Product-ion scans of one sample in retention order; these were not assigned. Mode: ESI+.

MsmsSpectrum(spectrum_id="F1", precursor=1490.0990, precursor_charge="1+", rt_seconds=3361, moz=[604.5771,603.6079,745.6108,605.5756,744.6082,746.6233], RelativeIntensity=[100,70,63,47,42,36])

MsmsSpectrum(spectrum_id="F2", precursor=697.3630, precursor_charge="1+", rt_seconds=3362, moz=[311.3704,409.7037,599.4661,573.5558,386.3698,297.3213,475.1039,518.6553,464.4527,548.5296,681.0231,292.3210,535.1316], RelativeIntensity=[100,78,75,71,59,48,46,39,36,28,28,22,19])

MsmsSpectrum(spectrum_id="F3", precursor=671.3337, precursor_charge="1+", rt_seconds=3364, moz=[654.2134,295.3394,297.3508,341.9913,340.2178,262.2757,341.1129,167.1044,651.7071,285.3158,151.1873], RelativeIntensity=[100,34,14,12,5,2,1,1,1,1,1])

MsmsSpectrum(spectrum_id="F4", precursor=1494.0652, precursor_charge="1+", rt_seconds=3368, moz=[720.5798,774.6516,734.6390,788.8025,775.6228,718.6816,957.6379,760.6653,1435.2551,903.7242,627.5250,721.3198,789.7383,805.7966,748.9089,958.6743,768.8125,744.7269], RelativeIntensity=[100,68,17,11,11,9,8,6,3,3,3,3,2,2,2,1,1,1])

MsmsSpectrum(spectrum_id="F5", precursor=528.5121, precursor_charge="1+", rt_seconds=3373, moz=[262.2116,263.2393,284.3375,510.6230,245.1450], RelativeIntensity=[100,6,4,2,2])

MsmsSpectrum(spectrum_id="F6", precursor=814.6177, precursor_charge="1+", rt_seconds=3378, moz=[184.0064,185.0164,771.6067,673.6210,186.0818,525.4552,629.6072,796.6798,524.4045], RelativeIntensity=[100,22,15,14,6,3,1,1,1])

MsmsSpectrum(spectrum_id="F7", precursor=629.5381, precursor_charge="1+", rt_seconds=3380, moz=[342.3001,343.2998,341.2826,270.2571,269.2014,271.2978,204.1519,203.1807,396.4108,345.2706,397.3605,340.3463,344.1818,158.0692,287.2767], RelativeIntensity=[100,59,42,6,4,3,3,3,2,2,2,2,2,1,1])

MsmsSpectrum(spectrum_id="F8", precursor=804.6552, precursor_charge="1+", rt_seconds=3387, moz=[624.6868,642.5696,612.6892,786.7714,688.5715,692.4867,745.7109,607.6541,596.6519], RelativeIntensity=[100,36,18,9,8,4,4,3,2])

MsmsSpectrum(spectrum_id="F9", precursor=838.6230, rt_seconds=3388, moz=[184.0666,184.9105,653.6644,627.5555,186.0177,452.1395,513.1583,686.8748,203.9327,532.1180], RelativeIntensity=[100,13,11,11,6,6,5,4,3,3])

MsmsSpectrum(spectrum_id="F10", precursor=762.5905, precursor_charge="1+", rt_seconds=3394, moz=[183.9579,185.0574,186.1047,264.2511,479.2219,582.6705,459.3791,650.8619,636.4167,664.8840,570.6105,343.1174,497.3853,405.4457,692.4633,595.2878,551.5291,506.4059], RelativeIntensity=[100,16,10,6,6,5,4,3,3,3,3,3,3,2,2,2,2,2])

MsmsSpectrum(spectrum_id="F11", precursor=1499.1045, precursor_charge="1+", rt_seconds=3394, moz=[736.8263,748.6863,750.8144,749.7869,752.7391,792.8666,774.6265,734.7585,1437.9247,508.4353,747.6949,588.7092,746.5972,821.6184,738.7198,1425.9473,760.7219,731.5250], RelativeIntensity=[100,99,98,82,68,54,39,38,37,34,30,29,28,28,24,23,22,21])

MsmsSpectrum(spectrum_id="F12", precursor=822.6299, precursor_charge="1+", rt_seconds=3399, moz=[183.9803,763.5062,639.6442,681.5826,185.0192,185.9683,779.5042,482.6571,680.5709,804.7708,512.4459,511.5459], RelativeIntensity=[100,25,11,10,10,3,2,2,2,2,2,1])

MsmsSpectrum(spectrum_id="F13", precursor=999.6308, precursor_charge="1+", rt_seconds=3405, moz=[373.0812,330.0087,956.6792,232.0283,627.6537,374.1375,957.7043,293.1239,715.4849,331.1735,955.7316], RelativeIntensity=[100,45,29,7,6,3,3,2,2,2,1])

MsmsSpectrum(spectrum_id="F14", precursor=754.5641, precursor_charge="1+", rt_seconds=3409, moz=[365.2588,364.2875,390.3072,366.2522,391.2979,736.5720,389.3314,613.6070,735.5974,266.2601,267.2699,392.3734,737.2793], RelativeIntensity=[100,80,47,44,32,27,25,14,6,3,2,1,1])

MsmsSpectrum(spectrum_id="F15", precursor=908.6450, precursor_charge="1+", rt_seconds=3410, moz=[852.5588,599.5961,849.6853,890.8044,593.6512,273.2948,605.6584,821.6549,570.3070,813.5084,331.1168,891.6522,347.3203,872.3010,600.3445,565.4041,896.7172,652.4263], RelativeIntensity=[100,77,76,69,51,50,50,49,48,46,44,44,44,42,36,34,31,30])

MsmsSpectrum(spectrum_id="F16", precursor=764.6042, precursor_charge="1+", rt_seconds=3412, moz=[183.9995,185.0025,186.0015,526.3804,525.2233], RelativeIntensity=[100,28,11,1,1])

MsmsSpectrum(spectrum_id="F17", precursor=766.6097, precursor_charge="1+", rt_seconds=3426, moz=[184.0731,186.0775,185.0768,187.0808,124.9997,188.0821,127.0038,104.1068], RelativeIntensity=[100,44,43,10,4,1,1,1])

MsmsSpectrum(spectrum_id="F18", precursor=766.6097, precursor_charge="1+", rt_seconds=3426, moz=[183.9863,186.0036,185.0642,187.9256,587.5110,482.3893,676.6349,586.6611,710.3214], RelativeIntensity=[100,98,52,10,7,7,6,5,4])

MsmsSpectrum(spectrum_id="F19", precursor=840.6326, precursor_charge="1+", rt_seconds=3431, moz=[184.0288,185.0254,186.0322,526.4304,655.6305,657.5854,525.4799,556.6002], RelativeIntensity=[100,27,12,3,2,2,1,1])

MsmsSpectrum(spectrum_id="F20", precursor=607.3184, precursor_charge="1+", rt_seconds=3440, moz=[280.1173,279.1141,281.1201,223.0514,224.0546,607.3209,298.1281,225.0554,344.0886,299.1309,242.0648,147.1162,148.1203,241.0628,297.1250,336.1800,362.0986,345.0909], RelativeIntensity=[100,69,56,33,29,27,17,12,12,11,10,10,10,9,9,8,8,8])

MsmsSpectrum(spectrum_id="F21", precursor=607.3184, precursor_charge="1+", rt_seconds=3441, moz=[551.3029,280.1272,336.1967,279.1744,495.3384,335.2559,298.1456,550.3712,281.1888,337.1865,224.1619,299.1898,494.2844,400.2943,272.2183,241.1181,242.1497,273.2063], RelativeIntensity=[100,60,54,52,49,33,31,25,24,22,21,21,21,17,16,16,16,15])

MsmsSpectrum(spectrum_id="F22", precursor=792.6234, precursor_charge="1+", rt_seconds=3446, moz=[184.0731,185.0767,186.0774,187.0808,124.9996,188.0818,164.0082,651.5340], RelativeIntensity=[100,43,42,9,3,1,1,1])

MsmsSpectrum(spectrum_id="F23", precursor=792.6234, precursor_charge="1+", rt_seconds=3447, moz=[651.6348,183.9924,185.9725,184.9856,749.6470,612.8806,187.0717,508.5262,637.6841,652.4856,354.3834,737.3285,187.9974], RelativeIntensity=[100,91,38,26,11,10,8,3,3,3,2,1,1])

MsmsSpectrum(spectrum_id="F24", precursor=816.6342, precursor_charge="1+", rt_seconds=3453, moz=[184.0338,773.6470,185.0223,675.7009,770.9827,800.7333,186.1339,456.3541,663.6135,551.3042,757.4762], RelativeIntensity=[100,91,53,49,11,9,8,7,6,5,4])

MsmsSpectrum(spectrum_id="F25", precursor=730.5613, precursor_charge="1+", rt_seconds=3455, moz=[391.2975,392.3046,390.3064,712.6294,340.3008,589.6142,341.3601,339.2897,366.3924,711.5908,365.3400,364.2426], RelativeIntensity=[100,63,61,28,25,16,13,11,2,2,2,1])

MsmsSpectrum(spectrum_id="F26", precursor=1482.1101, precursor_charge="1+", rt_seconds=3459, moz=[729.6171,753.6812,754.6345,752.7454,980.9736,393.3164,1003.0165,392.4138,1001.7987,746.6398,730.6795,979.9722,339.3636,1480.4104,1340.9830,728.5287,362.3033,588.6597], RelativeIntensity=[100,86,84,81,52,50,44,33,33,30,28,27,24,21,20,20,19,19])

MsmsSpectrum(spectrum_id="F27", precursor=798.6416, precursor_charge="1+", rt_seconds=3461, moz=[755.6525,657.6268,675.7133,414.4549,781.8783,756.6815,676.4512,780.7324,407.1743,505.2380], RelativeIntensity=[100,17,8,8,2,2,2,2,2,1])

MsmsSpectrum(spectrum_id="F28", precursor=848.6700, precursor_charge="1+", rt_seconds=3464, moz=[792.7942,376.3153,633.1215,831.6396,184.0903], RelativeIntensity=[100,96,43,40,28])

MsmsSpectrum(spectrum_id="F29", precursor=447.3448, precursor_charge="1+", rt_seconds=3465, moz=[293.3615,294.0427,141.1299], RelativeIntensity=[100,30,26])

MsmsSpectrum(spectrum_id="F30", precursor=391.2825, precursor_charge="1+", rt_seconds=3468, moz=[237.2747,149.1025,176.1003], RelativeIntensity=[100,59,37])

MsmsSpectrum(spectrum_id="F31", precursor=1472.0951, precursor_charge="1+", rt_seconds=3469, moz=[579.6793,752.7174,720.7803,1454.1969,734.7605,580.8682,694.4523,819.8661,552.3683], RelativeIntensity=[100,86,30,25,17,11,10,9,2])

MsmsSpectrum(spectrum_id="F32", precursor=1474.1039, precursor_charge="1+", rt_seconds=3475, moz=[754.6552,721.6949,579.7493,580.6874,581.6044,753.7217,722.6235,720.6641,825.6515,393.4511,392.3397,752.6307,863.4642,972.4060,736.7763,1455.2208,611.5781,1013.0364], RelativeIntensity=[100,96,84,82,77,74,64,47,43,37,36,33,22,17,12,12,10,9])

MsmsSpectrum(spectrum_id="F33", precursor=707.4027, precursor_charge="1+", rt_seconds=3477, moz=[351.2392,690.4502,322.0879,609.6468,689.6112,184.0922,587.6993,441.3990,566.7660,565.6765,394.0836,625.8097,351.8559,237.2308,253.1256,235.2214,371.0122,680.8900], RelativeIntensity=[100,53,37,12,7,6,4,3,3,3,2,2,2,2,2,2,2,1])

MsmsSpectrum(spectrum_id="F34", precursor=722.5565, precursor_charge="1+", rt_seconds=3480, moz=[581.6432,395.4153,184.1688,704.6646,462.6569,437.3296,579.4445], RelativeIntensity=[100,59,59,47,32,24,22])

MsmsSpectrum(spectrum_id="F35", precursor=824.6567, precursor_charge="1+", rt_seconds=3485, moz=[644.6895,662.8374,184.0746,765.6593,768.3802,646.7107,780.0970,555.7566,655.7145,664.6935,806.8894], RelativeIntensity=[100,53,41,20,16,12,10,9,5,4,3])

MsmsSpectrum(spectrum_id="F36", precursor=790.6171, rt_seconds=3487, moz=[184.0043,185.0252,186.1249,538.2085,649.7920,747.7861,608.3010,748.7485,506.3038,340.0182,720.3854,594.3923,692.5576,530.7561,622.3907,380.2419,707.2322,678.5503], RelativeIntensity=[100,23,17,8,6,5,4,4,3,3,3,3,3,3,3,2,2,2])

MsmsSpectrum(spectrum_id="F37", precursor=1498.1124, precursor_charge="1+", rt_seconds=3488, moz=[605.6333,735.7273,752.5726,734.6867,746.6644,763.7466,762.8290,392.3268,655.7703,796.5796,996.8734,1490.2579,778.7159,770.0989,760.8219,748.8083,1438.4318,764.8113], RelativeIntensity=[100,53,48,46,40,39,34,22,19,18,17,11,9,9,9,8,8,8])

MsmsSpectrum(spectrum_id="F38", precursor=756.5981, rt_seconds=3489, moz=[146.9815,615.5624,573.4837,697.4744,551.5021,184.0730,366.3084,367.3133,365.3062,658.5496,614.5600,95.0853,264.2652,368.3246,691.2623,330.2841,362.8633,720.6798], RelativeIntensity=[100,80,65,51,36,24,23,20,16,12,11,10,8,7,7,6,6,6])

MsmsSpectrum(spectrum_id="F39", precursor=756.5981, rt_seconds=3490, moz=[697.7347,615.7255,658.6571,738.6874,614.6626,737.6246,575.5930,579.5203,659.8021,390.3611,593.8076,336.2018,657.6448,469.4722,740.1539,391.2482,696.3363,518.5030], RelativeIntensity=[100,62,61,60,47,40,29,26,26,25,23,23,23,20,18,14,14,13])

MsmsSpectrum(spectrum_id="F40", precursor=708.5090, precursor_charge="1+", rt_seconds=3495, moz=[552.3310,608.3931,496.2683,551.3279,495.2650,664.4564,607.3897,440.2065,663.4515], RelativeIntensity=[100,76,49,33,27,21,14,2,1])

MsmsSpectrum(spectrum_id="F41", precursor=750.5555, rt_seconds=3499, moz=[609.5643,607.5569,608.5591,184.0730,707.4979,361.2732,164.0081,387.2879,386.2757,606.5491,605.5299,109.1008,185.0765,364.2600,495.2554,123.1166,281.3032,120.9655], RelativeIntensity=[100,40,33,29,13,12,11,9,6,5,5,4,4,3,3,3,3,3])

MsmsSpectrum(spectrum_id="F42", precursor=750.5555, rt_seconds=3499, moz=[609.5912,707.5801,607.7075,608.7233,390.3032,663.5400,364.3181,361.3539,184.0378,732.5935,606.6774,386.3631,365.3383,627.6950,387.2855,715.4677,412.2672,467.4128], RelativeIntensity=[100,71,25,23,19,10,7,7,7,6,6,5,4,4,3,3,3,3])

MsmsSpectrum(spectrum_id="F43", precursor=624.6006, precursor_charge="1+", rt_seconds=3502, moz=[606.6285,566.6100,607.6005,548.7397,252.2273,582.8100,264.3214,568.4753,451.4727,311.7701,283.2943,551.6449,295.0362,173.0333,567.3240,561.6131,533.4961,433.4515], RelativeIntensity=[100,66,58,40,30,27,26,21,18,15,15,15,15,14,11,10,10,9])

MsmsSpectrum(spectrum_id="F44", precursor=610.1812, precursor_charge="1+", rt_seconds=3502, moz=[285.0092,355.0695,221.0840,149.0447,299.0612,281.0508,239.0946,400.9841,418.9947,344.9759,167.0552,415.0361,266.9986,225.0426,268.9781,326.9649,282.2789,359.0284], RelativeIntensity=[100,95,55,49,46,29,28,25,17,16,13,8,8,8,6,3,3,3])

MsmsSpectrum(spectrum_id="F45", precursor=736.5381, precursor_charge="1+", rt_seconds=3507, moz=[183.9954,557.6631,185.0146,186.0484,663.5233,556.6479,719.8528,292.2884,718.7457,595.6709,691.7104,555.6002,539.6093,497.5580,479.2662,662.5348,701.5022,612.7905], RelativeIntensity=[100,20,19,14,12,8,7,6,6,6,4,4,4,4,4,3,3,3])

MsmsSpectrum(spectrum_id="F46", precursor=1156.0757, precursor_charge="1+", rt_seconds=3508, moz=[590.6256,589.6428,588.7416,1137.6198,529.4230,527.3859,874.0299,528.2186,548.4164,795.6794,551.3530,382.4684,767.4626,573.4883,577.1057,521.4960,813.3494,533.2645], RelativeIntensity=[100,85,73,24,23,18,13,12,11,11,10,10,9,8,8,7,7,6])

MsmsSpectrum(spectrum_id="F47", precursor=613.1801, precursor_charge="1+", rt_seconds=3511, moz=[358.0671,357.0667,356.0699,355.0693,221.0838,285.0089,149.0446,287.0059,286.0091,222.0839,223.0799,301.0590,239.0940,300.0614,288.0067,403.9816,282.0506,299.0612], RelativeIntensity=[100,98,85,44,34,31,31,30,27,22,20,18,18,17,16,14,14,14])

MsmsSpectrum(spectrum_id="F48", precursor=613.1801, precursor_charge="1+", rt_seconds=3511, moz=[595.6545,358.0254,357.0327,356.0542,355.1095,594.6932,580.1629,283.0403,374.0454,281.9811,373.1188,568.5623,284.1033,221.0658,550.5318,222.0251,309.3639,596.5490], RelativeIntensity=[100,91,90,76,33,26,14,8,6,6,6,5,5,4,4,4,3,3])

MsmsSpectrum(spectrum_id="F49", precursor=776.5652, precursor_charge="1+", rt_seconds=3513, moz=[392.2866,733.6580,184.1229,385.3802,758.6085,483.3325,498.5920,478.4545,226.1548,635.6387,412.2548], RelativeIntensity=[100,66,49,27,22,17,9,8,8,4,3])

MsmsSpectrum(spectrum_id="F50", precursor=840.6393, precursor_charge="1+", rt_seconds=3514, moz=[184.0086,655.7271,660.7423,678.8428,742.7928,822.9458,502.4972,524.5025,753.9197,657.6910,633.7447,781.6703,747.1321], RelativeIntensity=[100,14,4,3,2,2,2,2,1,1,1,1,1])

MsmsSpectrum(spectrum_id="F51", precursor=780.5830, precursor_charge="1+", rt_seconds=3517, moz=[390.2582,393.2983,762.7119,600.6028,392.2584,639.6398,391.2806,618.6010,394.3574,388.2377,387.2977,389.2673,418.4028,602.6306,363.3436,395.2175,416.4449,184.0372], RelativeIntensity=[100,58,51,41,40,39,34,32,30,21,14,12,5,2,2,2,2,2])

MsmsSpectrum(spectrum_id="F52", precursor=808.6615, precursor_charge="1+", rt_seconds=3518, moz=[184.0729,185.0765,124.9996,186.0775,264.2684,484.3237,98.9836], RelativeIntensity=[100,11,6,6,4,2,1])

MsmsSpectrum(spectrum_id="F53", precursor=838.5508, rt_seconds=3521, moz=[658.7217,676.7268,660.5745,646.7261,820.7183,184.0741,779.7344,264.3040,412.7655], RelativeIntensity=[100,45,9,7,3,2,2,2,1])

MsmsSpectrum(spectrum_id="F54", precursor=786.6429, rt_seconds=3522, moz=[294.2791,184.0579,296.3642,727.6525,743.7241,603.6418,648.7892,768.9092,645.7391,548.4758,430.3382,374.2548,726.5979,392.3756,363.3514,608.6286,576.4207,638.5505], RelativeIntensity=[100,32,18,15,8,3,3,3,3,2,2,2,2,2,2,2,2,1])

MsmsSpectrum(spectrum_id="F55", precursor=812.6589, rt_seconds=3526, moz=[753.5636,184.0013,714.6547,627.7131,208.0937,769.7081,605.8362,632.7007,372.3261,794.6814,528.4159,649.7870,673.6133,650.7960,754.6373,689.7054,343.1358,185.1869], RelativeIntensity=[100,71,57,46,37,31,23,23,22,21,20,19,18,16,15,11,10,10])

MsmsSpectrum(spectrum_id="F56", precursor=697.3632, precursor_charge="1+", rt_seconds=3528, moz=[679.3844,680.1489,359.2189,640.8378,431.3624,628.5354,429.3567,311.3059,221.0316,599.4985], RelativeIntensity=[100,83,78,78,65,64,40,38,27,27])

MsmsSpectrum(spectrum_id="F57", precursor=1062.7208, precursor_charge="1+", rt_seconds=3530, moz=[498.4967,1044.8694,641.7346,424.1154,486.4502,802.7684,678.5388,440.2462,749.5787,412.1006,603.6334,499.2577,479.2938,788.5511,428.1568,792.5353,485.4112,1004.8870], RelativeIntensity=[100,61,29,24,23,21,16,14,14,13,13,11,11,10,10,9,9,9])

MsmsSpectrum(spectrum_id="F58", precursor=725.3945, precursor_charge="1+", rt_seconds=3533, moz=[627.6669,681.7449,707.6235,600.6932,292.1527,601.6731,682.7278,188.1178,666.6423,583.6245,441.2518,481.4233,457.4225,239.0939,626.6920,693.3334,605.5941], RelativeIntensity=[100,42,37,24,23,20,18,11,11,9,9,9,9,7,7,6,3])

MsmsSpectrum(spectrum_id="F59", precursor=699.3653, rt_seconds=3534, moz=[682.3387,323.2312,325.3293,324.3150,681.5330,342.0249,340.0406,305.3766,341.0699,306.3373,683.0529,326.1432,680.4800,654.6855,211.1330,193.2125], RelativeIntensity=[100,62,39,30,19,17,11,10,7,6,3,2,2,1,1,1])

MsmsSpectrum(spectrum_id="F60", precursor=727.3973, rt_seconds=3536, moz=[683.6001,629.6830,546.6750,628.8173,603.5878,456.3394,564.7585,547.5912,398.3684,606.3920,364.2536,607.5919], RelativeIntensity=[100,61,30,23,20,20,19,17,13,10,10,4])

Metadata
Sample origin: Mus musculus
MS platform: LTQ Orbitrap Velos
Sample: strain: C57BL/6J; extract: MPLEx chloroform/methanol, lipid phase; method: LC-MS/MS lipidomics, positive mode, C18 150 mm; treatment: mock (PBS); time: 2 days; material: brain cortex
Project: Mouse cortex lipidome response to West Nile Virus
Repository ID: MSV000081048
